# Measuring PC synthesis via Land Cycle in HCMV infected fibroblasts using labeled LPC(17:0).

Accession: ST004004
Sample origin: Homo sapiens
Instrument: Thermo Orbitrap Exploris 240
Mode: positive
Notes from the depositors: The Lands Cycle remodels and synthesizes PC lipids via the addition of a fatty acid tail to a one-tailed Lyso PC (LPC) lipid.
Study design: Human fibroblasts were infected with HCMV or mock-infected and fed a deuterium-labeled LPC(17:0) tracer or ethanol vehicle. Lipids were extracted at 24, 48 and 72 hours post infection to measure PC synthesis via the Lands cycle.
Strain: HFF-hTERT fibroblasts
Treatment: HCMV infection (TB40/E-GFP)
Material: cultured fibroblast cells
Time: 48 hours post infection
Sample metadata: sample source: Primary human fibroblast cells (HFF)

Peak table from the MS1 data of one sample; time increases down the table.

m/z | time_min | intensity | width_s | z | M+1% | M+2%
706.5743 | 8.14 | 1.8e5 | 4 | 1 | 49 | -
974.7486 | 8.14 | 1.7e5 | 5 | 1 | 68 | -
839.6890 | 8.14 | 1.5e5 | 8 | - | - | -
600.5711 | 8.14 | 1.3e5 | 5 | - | - | -
618.5820 | 8.14 | 1.1e5 | 6 | - | - | -
646.6131 | 8.14 | 1.1e5 | 4 | - | - | -
996.7321 | 8.14 | 9.9e4 | 4 | - | - | -
488.3007 | 8.14 | 8.9e4 | 5 | - | - | -
844.5778 | 8.14 | 7.1e4 | 4 | - | - | -
982.7161 | 8.15 | 1.9e5 | 3 | - | - | -
1226.7713 | 8.15 | 1.3e5 | 4 | 1 | 112 | -
1174.7584 | 8.15 | 1.1e5 | 4 | 1 | 74 | -
409.1623 | 8.15 | 8.9e4 | 6 | - | - | -
377.1962 | 8.15 | 6.7e4 | 4 | - | - | -
1153.8291 | 8.16 | 4.8e5 | 4 | 1 | 74 | 30
1202.7929 | 8.16 | 2.8e5 | 4 | 1 | 70 | -
1237.9233 | 8.16 | 1.4e5 | 4 | 1 | 67 | -
805.5928 | 8.16 | 1.1e5 | 4 | - | - | -
817.5787 | 8.16 | 9.1e4 | 6 | - | - | -
888.7290 | 8.16 | 9.0e4 | 3 | - | - | -
1221.7604 | 8.16 | 6.3e4 | 3 | - | - | -
451.3613 | 8.16 | 5.4e4 | 6 | - | - | -
960.7340 | 8.17 | 2.3e5 | 4 | 1 | 67 | -
503.3560 | 8.17 | 1.1e5 | 10 | - | - | -
221.1173 | 8.17 | 6.1e4 | 5 | - | - | -
866.5263 | 8.18 | 1.1e5 | 8 | - | - | -
464.3732 | 8.18 | 6.8e4 | 7 | - | - | -
803.5771 | 8.19 | 3.1e5 | 9 | - | - | -
853.6499 | 8.19 | 3.0e5 | 14 | - | - | -
668.6667 | 8.19 | 2.7e5 | 4 | - | - | -
792.5658 | 8.19 | 1.8e5 | 17 | - | - | -
718.5361 | 8.19 | 1.2e5 | 22 | - | - | -
986.7506 | 8.19 | 1.1e5 | 4 | - | - | -
562.5558 | 8.19 | 1.1e5 | 2 | - | - | -
537.1659 | 8.19 | 1.1e5 | 22 | - | - | -
914.6625 | 8.19 | 1.0e5 | 7 | - | - | -
658.5412 | 8.19 | 1.0e5 | 4 | - | - | -
607.3909 | 8.20 | 3.4e5 | 4 | 1 | 46 | -
824.5532 | 8.20 | 1.7e5 | 12 | - | - | -
736.5060 | 8.20 | 1.5e5 | 4 | - | - | -
